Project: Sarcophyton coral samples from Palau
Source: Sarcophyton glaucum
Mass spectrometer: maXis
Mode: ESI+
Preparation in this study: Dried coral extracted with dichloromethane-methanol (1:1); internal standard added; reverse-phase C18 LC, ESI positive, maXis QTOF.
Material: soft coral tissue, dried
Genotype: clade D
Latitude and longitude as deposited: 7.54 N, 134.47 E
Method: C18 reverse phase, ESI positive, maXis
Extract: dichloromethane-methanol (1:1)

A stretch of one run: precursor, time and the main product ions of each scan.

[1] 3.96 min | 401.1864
>50%	325.130
15-50%	311.151 326.133 339.148
4-15%	188.024 340.149 353.162 371.174 399.206 401.187
<4%	133.075 203.123 227.087 255.083 312.153 341.160 341.198 369.157

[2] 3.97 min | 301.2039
>50%	93.037 105.039 107.054 119.056 121.073 131.059 133.074 135.054 143.059 145.075 147.091 149.070 157.077 159.093 161.073 161.109 163.088 169.078 173.111 175.090 183.095
15-50%	81.035 91.022 95.054 142.052 171.094 173.074 185.111 187.091 187.127 197.113 199.127 209.114 211.129 225.148 227.125

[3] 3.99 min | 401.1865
>50%	325.130 399.208
15-50%	163.051 301.129 311.151 326.135 339.148 339.186 341.197 353.162 371.173 401.187
4-15%	107.054 109.034 119.056 129.039 133.073 143.059 145.075 157.078 159.094 169.077 175.050 175.088 188.024 197.075 227.130 247.080 342.204 343.176 343.209 355.176 357.187 369.158 372.180 383.175

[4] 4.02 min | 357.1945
>50%	357.194
15-50%	355.180
<4%	91.022 93.036 105.040 107.054 119.055 121.072 123.051 131.057 133.074 145.076 147.055 147.092 157.077 159.056 159.094 161.073 163.051 169.079 173.110 174.074 175.084 181.080 183.094 185.112 197.112 209.113 211.128 239.127 297.134 299.189 303.141 315.182 325.165 339.182

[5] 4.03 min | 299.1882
>50%	105.039 107.055 119.056 121.073 131.059 133.074 143.059 145.075 147.092 157.077 159.093 171.095 177.070 183.095 197.112
15-50%	81.035 91.020 93.037 95.053 109.072 135.054 149.034 149.071 161.072 163.051 169.078 173.073 173.109 175.090 185.112 191.086 201.109 211.128 213.109 225.146 281.175

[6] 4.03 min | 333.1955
>50%	93.037 105.039 107.054 119.056 123.051 131.058 133.074 135.053 143.060 145.075 147.055 149.071 157.077 159.093 161.072 163.052 169.079 175.089 177.069 187.090
15-50%	91.021 109.034 117.041 121.073 129.041 147.091 163.088 165.067 171.094 173.074 173.109 185.110 197.112 199.093 209.113 213.108

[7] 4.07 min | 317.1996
>50%	93.037 105.039 107.055 119.056 131.058 133.073 143.060 145.075 147.091 157.077 159.093 169.077 171.094 175.089
15-50%	91.021 109.035 109.071 121.072 129.042 135.053 135.090 147.056 149.071 155.061 159.056 161.073 163.051 173.073 173.109 177.069 183.095 185.112 187.127 197.112 199.128 215.124

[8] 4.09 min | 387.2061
>50%	387.207
15-50%	285.169
4-15%	124.993 286.172 343.143 355.177 385.194
<4%	91.018 107.053 109.035 119.057 121.070 133.073 143.057 155.060 157.075 161.073 169.080 171.093 173.108 175.086 177.066 185.109 201.068 205.102 219.047 243.118 245.098 287.150 327.146 327.180 356.184 357.159 357.200 369.195 371.174

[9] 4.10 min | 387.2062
>50%	387.207
15-50%	285.168
4-15%	124.992 286.174 385.189
<4%	95.053 105.038 107.055 121.033 131.058 133.074 135.051 137.069 145.075 147.092 149.073 159.093 161.072 165.069 171.094 173.074 175.054 189.065 201.066 203.048 257.100 271.117 327.152 327.181 329.164 341.163 343.146 355.140 355.178 369.193 371.169

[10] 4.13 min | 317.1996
>50%	93.037 105.039 107.055 119.057 121.072 131.058 133.073 135.053 143.059 145.075 147.092 149.071 157.077 159.093 161.072 163.052 171.094 175.089 177.069 183.095
15-50%	91.021 109.036 109.071 147.054 155.061 159.057 163.088 169.079 173.074 173.110 185.110 189.106 195.096 197.112 199.091 211.129

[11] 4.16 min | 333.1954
>50%	93.037 105.039 107.055 109.034 119.056 131.059 133.074 135.054 143.060 145.075 147.055 149.071 157.077 159.093 161.072 169.078 171.094 173.073 175.090
15-50%	91.021 121.036 121.072 123.052 142.051 147.092 155.061 159.056 173.109 177.068 183.096 185.112 187.089 197.113 199.092 209.114 315.183

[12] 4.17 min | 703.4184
>50%	355.179 371.211
15-50%	357.194 372.214
4-15%	339.182 341.198 353.162 356.183 357.160 358.198 359.210 369.159 369.193 373.190 387.206
<4%	188.022 327.182 339.145 340.186 343.215 354.167 358.166 374.192 385.192

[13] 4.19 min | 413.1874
>50%	353.162 413.187
4-15%	119.057 149.069 163.050 173.076 354.168 355.179 371.211 373.190 397.194
<4%	91.020 95.016 105.038 131.059 133.076 135.054 143.057 145.076 157.078 159.092 161.071 165.069 171.093 173.109 183.094 189.070 197.111 307.078 327.144 337.165 345.232 357.188 372.216 375.202 411.174

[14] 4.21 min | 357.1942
>50%	311.150 357.194
15-50%	325.166 355.179
4-15%	81.034 105.040 107.055 119.056 131.058 133.074 143.059 145.075 149.071 171.096 173.072 173.111 174.042 175.091 177.070 185.112 187.089 195.096 197.112 281.175 312.153 339.185
<4%	117.041 135.090 142.052 155.060 161.072 163.050 183.096 283.150 299.150 326.171

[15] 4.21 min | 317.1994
>50%	93.037 105.039 107.055 119.056 131.058 133.074 143.060 145.075 157.077 159.092 161.072 171.094 175.089
15-50%	91.021 95.017 95.052 109.034 121.036 121.073 123.052 135.053 147.055 147.091 149.070 155.061 159.056 163.053 163.088 169.077 173.073 173.110 183.096 185.111 197.113 199.129 211.129

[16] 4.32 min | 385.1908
>50%	385.191
4-15%	93.038 105.040 119.057 121.071 123.051 125.068 129.042 131.059 133.072 135.051 142.047 143.058 145.074 147.092 157.076 159.059 161.073 163.051 171.096 175.085 185.110 189.068 229.059 285.129 299.149 313.169 325.172 327.185 337.166 339.180 345.158 353.165 371.146 383.179 383.214

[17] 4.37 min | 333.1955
>50%	93.037 95.016 105.039 107.054 109.034 119.056 131.058 133.074 135.054 143.059 145.075 147.054 149.071 157.077 159.093 161.072 169.078 175.089 187.090
15-50%	91.021 121.035 121.072 123.052 155.061 163.052 171.094 173.073 173.110 177.069 183.096 185.111 189.106 191.085 205.104 213.108 215.089

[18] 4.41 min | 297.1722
>50%	105.039 119.057 131.059 133.074 145.075 157.077 161.072 169.078 171.094 175.090 183.095 195.097 239.126 297.174
15-50%	91.022 95.053 107.055 121.074 142.052 143.059 147.055 147.092 155.060 159.092 177.068 181.078 185.111 197.112 199.094 209.114 211.129 223.130 225.110 251.164 253.177 279.160

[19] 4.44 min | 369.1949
>50%	186.044 199.052 213.070 283.117
15-50%	163.050 339.147 369.194
4-15%	107.054 119.056 123.014 133.074 145.074 147.056 149.071 157.078 163.088 171.020 185.036 187.048 191.084 200.058 231.083 284.121 297.132 297.170 299.152 325.132 339.181 353.161 354.171
<4%	91.020 105.038 175.090 185.113 214.075 306.228

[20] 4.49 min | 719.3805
>50%	339.183 340.186 385.192 401.221
15-50%	341.192 343.178 355.179 357.195 369.195 371.173 373.161 373.186 387.206 391.172 399.207 400.212 401.186 402.227 403.203 403.236 405.217 419.167
4-15%	151.087 186.044 300.276 353.163 356.179 359.207 386.195 389.183 402.188 404.204 404.240 406.223 717.359 719.378

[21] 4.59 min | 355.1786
>50%	355.179
4-15%	119.056 143.059 145.076 157.077 159.094 163.052 177.069 297.171 314.199 353.164
<4%	81.034 91.022 93.037 105.039 107.055 131.059 133.074 135.052 147.054 149.034 149.072 156.067 161.074 169.079 171.094 173.111 175.052 189.071 191.087 197.112 199.092 201.106 241.106 279.159 337.164

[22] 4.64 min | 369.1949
>50%	369.195
<4%	93.037 105.038 107.053 109.071 111.050 119.058 121.072 123.052 131.058 133.074 135.055 145.077 147.090 149.073 157.076 159.058 159.092 161.108 163.051 169.082 173.073 173.110 177.068 185.076 185.112 197.113 199.127 211.128 269.174 315.148 325.129 337.163 341.166 353.199 367.181

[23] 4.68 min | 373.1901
>50%	373.190
15-50%	371.210
<4%	93.037 105.041 107.054 119.056 121.072 131.059 133.074 143.060 145.075 147.091 157.076 159.055 159.094 161.072 163.051 169.077 171.093 173.035 173.074 173.110 175.052 177.069 185.112 187.127 195.094 197.111 199.092 201.069 209.113 211.094 215.126 217.108 339.182 370.201

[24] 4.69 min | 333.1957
>50%	165.068
15-50%	149.071 203.087
4-15%	91.020 93.036 105.039 107.055 109.071 119.056 121.072 131.058 133.074 135.054 137.069 143.059 145.075 147.056 147.091 157.076 159.093 161.073 163.088 166.071 169.078 171.094 175.089 177.069 183.094 187.090 189.070 191.086 199.092 205.103 217.103 283.157 301.167

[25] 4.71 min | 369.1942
>50%	369.195
4-15%	145.075
<4%	95.054 105.038 107.055 119.056 121.073 123.052 131.057 133.073 135.054 143.060 147.092 149.071 151.051 157.076 159.093 161.071 163.051 165.069 169.077 171.095 173.073 173.110 175.089 177.070 187.090 191.087 199.091 199.128 269.177 297.173 315.187 337.169 339.180 367.179

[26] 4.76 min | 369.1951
>50%	369.195
<4%	107.055 133.075 171.094 177.069 337.170 341.164

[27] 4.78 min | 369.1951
>50%	369.195
<4%	109.034 119.057 121.073 131.059 145.074 177.071 339.146 339.182 341.161

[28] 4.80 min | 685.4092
>50%	369.195
15-50%	341.199 370.198
4-15%	339.183 371.208
<4%	337.167 342.203 343.214

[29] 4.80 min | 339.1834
>50%	339.182
4-15%	81.034 105.039 107.055 109.069 119.060 131.058 133.075 135.052 145.073 146.080 147.056 155.057 157.077 158.084 159.054 159.091 161.109 171.093 173.112 175.090 186.076 187.089 195.061 197.113 199.127 215.126 267.121 299.149 337.164
<4%	95.015 121.070 130.054 143.058 147.096 281.177

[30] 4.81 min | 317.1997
>50%	93.037 105.039 107.055 119.056 121.073 131.058 133.074 135.053 143.059 145.076 147.055 147.091 157.077 159.092 161.072 163.052 169.078 171.094 173.073 175.089 177.068 183.095
15-50%	91.021 95.053 117.041 129.042 149.071 155.061 159.056 165.068 173.110 185.111 187.090 197.112 199.092 211.129
